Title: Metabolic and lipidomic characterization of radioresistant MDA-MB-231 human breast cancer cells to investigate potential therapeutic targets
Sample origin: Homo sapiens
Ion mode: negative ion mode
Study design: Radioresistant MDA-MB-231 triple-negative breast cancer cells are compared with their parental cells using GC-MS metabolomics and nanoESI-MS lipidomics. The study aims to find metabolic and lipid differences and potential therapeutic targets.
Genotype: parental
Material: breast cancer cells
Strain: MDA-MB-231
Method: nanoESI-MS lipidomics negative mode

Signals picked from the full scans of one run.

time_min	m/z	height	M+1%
0.45	535.2	1.3e4	-
0.46	788.4	1.2e4	-
0.46	885.5	1.0e4	-
0.46	537.1	1.6e4	-
0.46	608.3	8.6e3	-
0.46	536.2	8.5e3	-
0.46	747.6	7.3e3	-
0.47	584.1	8.1e3	-
0.47	585.9	8.6e3	-
0.47	563.0	2.3e4	52
0.47	610.9	7.0e3	-
0.48	785.7	1.1e4	-
0.48	788.1	1.0e4	-
0.48	535.5	1.1e4	-
0.49	885.6	1.2e4	47
0.49	759.8	8.0e3	-
0.49	584.3	1.1e4	-
0.49	565.0	1.4e4	-
0.49	535.1	1.3e4	-
0.49	887.8	8.0e3	-
0.49	609.0	7.9e3	-
0.50	584.9	1.6e4	-
0.50	561.2	9.5e3	-
0.50	785.3	7.1e3	-
0.50	585.3	1.3e4	-
0.50	586.7	1.1e4	-
0.50	565.2	1.4e4	-
0.50	610.8	7.0e3	-
0.51	535.0	1.3e4	-
0.51	594.2	1.1e4	-
0.51	566.1	8.7e3	-
0.51	584.0	8.3e3	-
0.51	564.7	1.1e4	-
0.51	583.0	6.9e3	-
0.51	537.2	1.5e4	-
0.51	788.6	1.0e4	-
0.51	536.1	9.5e3	-
0.52	595.1	7.3e3	-
0.52	536.2	8.4e3	-
0.52	537.0	1.7e4	-
0.52	534.6	7.1e3	-
0.53	584.6	1.3e4	-
0.53	807.7	7.5e3	-
0.53	863.6	7.3e3	50
0.53	562.1	9.9e3	-
0.53	887.6	8.7e3	-
0.53	786.5	1.4e4	-
0.53	788.2	1.1e4	47
0.53	760.1	9.4e3	-
0.54	582.9	7.9e3	-
0.54	564.1	1.5e4	-
0.54	885.7	1.2e4	-
0.54	785.3	8.6e3	-
0.54	608.9	8.2e3	-
0.55	566.1	8.2e3	-
0.55	561.9	8.5e3	-
0.55	536.4	1.1e4	-
0.56	559.0	8.4e3	-
0.56	596.2	7.2e3	-
0.56	537.3	1.5e4	-
0.56	566.1	8.7e3	-
0.56	585.2	1.5e4	-
0.56	584.0	8.9e3	-
0.56	509.1	7.9e3	-
0.57	561.4	9.8e3	-
0.57	539.0	7.7e3	-
0.57	747.6	7.1e3	-
0.58	587.2	8.3e3	-
0.58	586.5	9.7e3	-
0.58	539.3	7.3e3	-
0.58	560.9	8.9e3	-
0.58	558.8	7.8e3	-
0.59	585.9	8.3e3	-
0.59	594.2	9.0e3	-
0.59	582.9	7.7e3	-
0.59	535.1	1.3e4	-
0.59	786.5	1.2e4	-
0.59	887.6	8.6e3	50
0.59	564.9	1.4e4	-
0.59	584.2	1.0e4	-
0.60	594.2	1.0e4	-
0.60	536.0	7.5e3	-
0.61	566.1	9.4e3	-
0.61	785.4	7.5e3	-
0.61	787.9	8.0e3	-
0.61	563.7	7.8e3	-
0.62	786.3	1.3e4	-
0.62	887.6	9.0e3	-
0.62	835.6	7.4e3	-
0.62	788.5	1.2e4	-
0.62	785.3	8.2e3	-
0.62	559.0	8.0e3	-
0.62	566.4	7.1e3	54
0.62	509.0	7.0e3	-
0.63	537.1	1.7e4	31
0.63	561.9	9.7e3	-
0.63	760.3	1.0e4	-
0.64	785.8	1.2e4	-
0.64	564.3	1.1e4	-
0.64	594.0	8.7e3	-
0.64	747.6	8.0e3	65
0.64	610.5	7.4e3	-
0.64	761.3	7.8e3	-
0.64	563.0	2.3e4	-
0.64	583.1	8.3e3	-
0.65	584.7	1.5e4	59
0.65	788.0	1.1e4	-
0.65	608.5	8.6e3	-
0.65	509.1	7.1e3	52
0.65	565.2	1.3e4	-
0.65	885.7	8.3e3	-
0.65	584.0	9.0e3	-
0.65	562.1	1.1e4	-
0.66	561.2	1.0e4	-
0.66	563.1	2.5e4	-
0.67	537.1	1.6e4	34
0.67	586.9	1.1e4	-
0.67	560.9	9.2e3	-
0.67	585.7	7.4e3	-
0.67	562.2	1.1e4	-
0.68	560.2	7.5e3	-
0.68	559.0	8.0e3	-
0.68	610.7	7.2e3	-
0.69	564.5	1.2e4	-
0.69	583.1	7.0e3	-
0.70	786.4	1.4e4	-
0.70	536.1	8.6e3	-
0.70	608.6	8.0e3	-
0.70	887.6	8.0e3	55
0.70	583.2	7.3e3	-
0.70	785.7	1.4e4	-
0.70	565.3	1.3e4	-
0.70	594.2	1.0e4	-
0.71	787.6	7.4e3	-
0.71	535.7	8.8e3	-
0.71	559.4	6.9e3	-
0.71	536.6	9.2e3	-
0.72	586.3	9.2e3	-
0.72	537.1	1.6e4	-
0.72	585.4	1.4e4	-
0.72	534.6	7.7e3	-
0.72	760.5	9.6e3	-
0.73	563.8	1.0e4	-
0.73	536.2	9.0e3	-
0.74	785.4	7.6e3	-
0.74	565.0	1.6e4	-
0.74	585.6	1.2e4	-
0.74	509.2	6.8e3	-
0.74	747.6	7.6e3	61
0.74	610.4	7.1e3	-
0.74	566.4	6.9e3	56
0.74	535.2	1.3e4	-
0.75	587.1	1.0e4	-
0.75	559.1	9.4e3	-
0.75	562.5	1.3e4	-
0.75	561.4	8.7e3	-
0.75	559.3	7.2e3	-
0.75	565.8	7.0e3	-
0.75	606.8	6.9e3	-
0.76	611.0	6.9e3	-
0.76	885.6	1.1e4	-
0.77	563.8	1.2e4	-
0.77	564.7	1.2e4	-
0.77	559.0	9.0e3	-
0.77	594.2	8.5e3	-
0.77	585.8	9.6e3	-
0.77	586.0	9.4e3	-
0.77	560.8	1.0e4	-
0.77	565.1	1.5e4	-
0.78	608.7	8.1e3	-
0.78	885.6	1.1e4	-
0.78	747.6	8.6e3	-
0.78	563.0	2.2e4	-
0.78	788.3	1.3e4	-
0.78	534.9	1.1e4	-
0.78	586.8	1.1e4	-
0.78	594.1	9.0e3	-
0.78	584.1	9.0e3	-
0.78	509.2	7.1e3	-
0.79	747.7	7.5e3	52
0.79	564.1	1.4e4	-
0.79	561.1	9.3e3	-
0.79	558.6	7.0e3	-
0.80	787.8	7.6e3	-
0.80	564.8	1.3e4	-
0.80	535.1	1.3e4	-
0.80	562.3	9.0e3	-
0.80	887.6	7.5e3	-
0.80	583.3	6.9e3	-
0.80	537.0	1.7e4	-
0.80	582.7	8.2e3	-
0.81	786.0	1.3e4	-
0.81	585.0	1.7e4	-
0.81	759.9	7.7e3	-
0.81	807.9	7.4e3	-
0.81	609.1	7.1e3	-
0.82	760.2	9.4e3	-
0.83	610.7	7.3e3	-
0.83	608.7	8.7e3	-
0.83	563.0	2.3e4	-
0.83	786.0	1.4e4	-
0.83	788.1	9.9e3	-
0.83	534.6	9.9e3	-
0.83	535.8	7.5e3	-
0.84	539.1	7.1e3	-
0.84	788.6	1.2e4	-
0.84	885.6	1.1e4	-
0.84	582.8	7.7e3	-
0.84	535.0	1.3e4	-
0.84	786.7	1.3e4	-
0.85	788.4	1.2e4	-
0.85	760.6	9.4e3	-
0.85	563.2	2.0e4	-
0.85	565.3	1.2e4	-
0.85	594.2	1.0e4	-
0.85	587.0	1.1e4	-
0.85	566.2	8.4e3	-
0.85	611.1	7.2e3	-
0.86	787.6	9.2e3	-
0.86	539.1	7.3e3	-
0.86	747.6	7.6e3	-
0.86	564.9	1.3e4	-
0.86	536.4	1.1e4	-
0.86	887.6	8.0e3	-
0.86	886.6	7.4e3	-
0.86	584.6	1.5e4	-
0.86	587.3	7.8e3	-
0.87	584.5	1.2e4	-
0.87	785.4	8.3e3	-
0.87	564.0	1.3e4	-
0.87	747.6	7.4e3	-
0.87	537.1	1.7e4	-
0.87	885.6	9.7e3	-
0.88	565.0	1.3e4	-
0.88	808.0	7.3e3	-
0.88	585.6	7.1e3	-
0.88	586.7	8.9e3	-
0.89	563.7	1.1e4	-
0.89	586.3	8.1e3	-
0.89	787.2	9.0e3	-
0.89	564.4	1.3e4	-
0.89	559.0	8.5e3	-
0.89	584.0	8.4e3	-
0.90	788.0	9.3e3	-
0.90	566.1	8.5e3	-
0.90	586.4	8.1e3	-
0.90	808.0	7.4e3	-
0.90	608.8	8.9e3	-
0.90	509.3	6.8e3	-
0.90	786.0	1.4e4	-
0.90	536.1	8.9e3	-
0.91	585.0	1.7e4	-
0.91	535.1	1.3e4	-
0.91	594.2	1.0e4	-
0.92	586.8	1.0e4	-
0.92	585.9	9.2e3	-
0.92	610.8	7.0e3	-
0.92	561.2	9.6e3	-
0.92	609.0	9.2e3	-
0.92	887.6	8.6e3	-
0.92	785.2	7.0e3	-
0.92	586.4	9.6e3	-
0.93	536.4	9.4e3	-
0.93	747.6	7.7e3	-
0.93	562.0	9.7e3	-
0.93	559.1	8.4e3	-
0.93	565.3	1.3e4	-
0.93	788.6	1.1e4	-
0.93	566.2	9.0e3	-
0.94	584.1	1.2e4	-
0.94	539.3	7.1e3	-
0.94	562.2	9.5e3	-
0.94	609.1	7.8e3	-
0.94	584.8	1.7e4	-
0.95	760.4	1.0e4	-
0.95	594.2	1.0e4	-
0.96	565.0	1.5e4	-
0.96	535.8	7.0e3	-
0.96	563.2	2.1e4	-
0.96	585.1	1.6e4	-
0.98	563.8	1.0e4	-
0.98	760.5	9.6e3	-
0.99	564.1	1.3e4	-
0.99	535.1	1.3e4	-
0.99	562.5	1.2e4	-
0.99	885.6	1.1e4	-
0.99	887.6	8.7e3	-
0.99	586.9	9.9e3	-
0.99	610.9	7.1e3	-
0.99	807.6	7.0e3	-
0.99	594.2	1.1e4	53
0.99	564.9	1.3e4	-
1.00	787.0	1.0e4	-
1.00	564.4	1.2e4	-
1.01	587.2	9.6e3	-
1.01	509.1	7.4e3	-
1.01	565.0	1.3e4	-
1.01	608.6	8.3e3	-
1.01	785.9	1.3e4	-
1.01	561.0	9.1e3	-
1.01	760.6	7.5e3	-
1.01	566.1	8.7e3	55
1.01	747.6	7.2e3	-
1.02	788.5	1.1e4	-
1.02	536.1	7.9e3	-
1.02	559.0	9.2e3	-
1.02	887.6	8.3e3	34
1.02	786.2	1.4e4	-
1.02	759.9	9.6e3	-
1.03	536.6	1.2e4	37
1.03	585.2	1.4e4	-
1.03	558.6	7.3e3	-
1.03	537.3	1.4e4	-
1.03	561.1	8.5e3	-
1.03	566.4	7.8e3	-
1.04	565.1	1.3e4	-
1.04	760.1	7.6e3	-
1.04	585.1	1.7e4	49
1.04	885.6	9.6e3	-
1.04	538.2	7.0e3	-
1.05	785.5	8.9e3	-
1.05	788.4	1.1e4	-
1.05	594.2	1.2e4	-
1.05	785.9	1.2e4	-
1.05	562.2	9.2e3	-
1.05	566.1	8.6e3	-
1.06	536.7	1.3e4	-
1.06	561.5	1.1e4	-
1.06	760.0	8.3e3	-
1.06	586.9	9.9e3	52
1.06	560.6	7.6e3	-
1.06	808.0	7.4e3	-
1.07	559.3	7.4e3	-
1.07	583.1	7.3e3	-
1.07	536.2	8.5e3	-
1.07	788.5	1.1e4	-
1.07	560.6	7.6e3	-
1.07	885.6	9.9e3	69
1.07	747.6	8.1e3	-
1.08	539.0	7.2e3	-
1.08	563.1	2.3e4	-
1.08	537.0	1.7e4	-
1.08	562.2	1.0e4	-
1.08	787.2	9.3e3	-
1.08	760.5	9.5e3	-
1.09	788.0	9.4e3	-
1.09	563.8	1.1e4	-
1.09	785.7	1.0e4	-
1.09	586.5	7.8e3	-
1.09	583.1	7.9e3	-
1.09	509.1	7.3e3	-
1.10	563.0	2.3e4	59
1.10	885.6	1.1e4	-
1.10	608.6	7.9e3	-
1.10	536.0	7.9e3	-
1.10	747.5	7.1e3	-
1.10	535.1	1.4e4	-
1.10	585.9	1.3e4	-
1.10	863.6	7.4e3	42
1.10	535.4	1.4e4	-
1.10	787.0	1.1e4	-
1.10	807.9	7.1e3	-
1.11	584.6	1.5e4	-
1.11	785.3	7.2e3	-
1.11	562.2	1.1e4	-
1.11	594.2	1.0e4	56
1.11	760.5	8.4e3	-
1.12	535.1	1.4e4	56
1.12	564.9	1.3e4	-
1.12	760.1	9.1e3	-
1.12	536.3	8.4e3	-
1.12	761.3	7.1e3	-
1.13	584.2	1.2e4	-
1.13	586.9	1.0e4	-
1.13	584.8	1.6e4	-
1.13	786.5	1.3e4	-
1.13	583.1	7.2e3	-
1.14	887.7	8.0e3	-
1.14	537.0	1.5e4	-
1.14	563.8	1.1e4	-
1.14	509.1	7.6e3	-
1.15	565.0	1.5e4	-
1.15	585.2	1.5e4	-
1.15	785.6	1.2e4	-
1.15	586.1	9.3e3	-
1.16	747.6	7.1e3	-
1.16	885.6	1.1e4	-
1.16	566.3	8.8e3	-
1.17	562.1	1.1e4	-
1.17	566.0	9.3e3	-
1.17	584.8	1.6e4	-
1.17	787.4	1.0e4	-
1.17	536.4	7.2e3	-
1.17	559.3	7.3e3	-
1.17	593.9	7.2e3	-
1.18	537.1	1.6e4	41
1.18	785.2	6.9e3	-
1.18	535.0	1.2e4	-
1.18	594.2	9.6e3	-
1.18	760.0	8.3e3	-
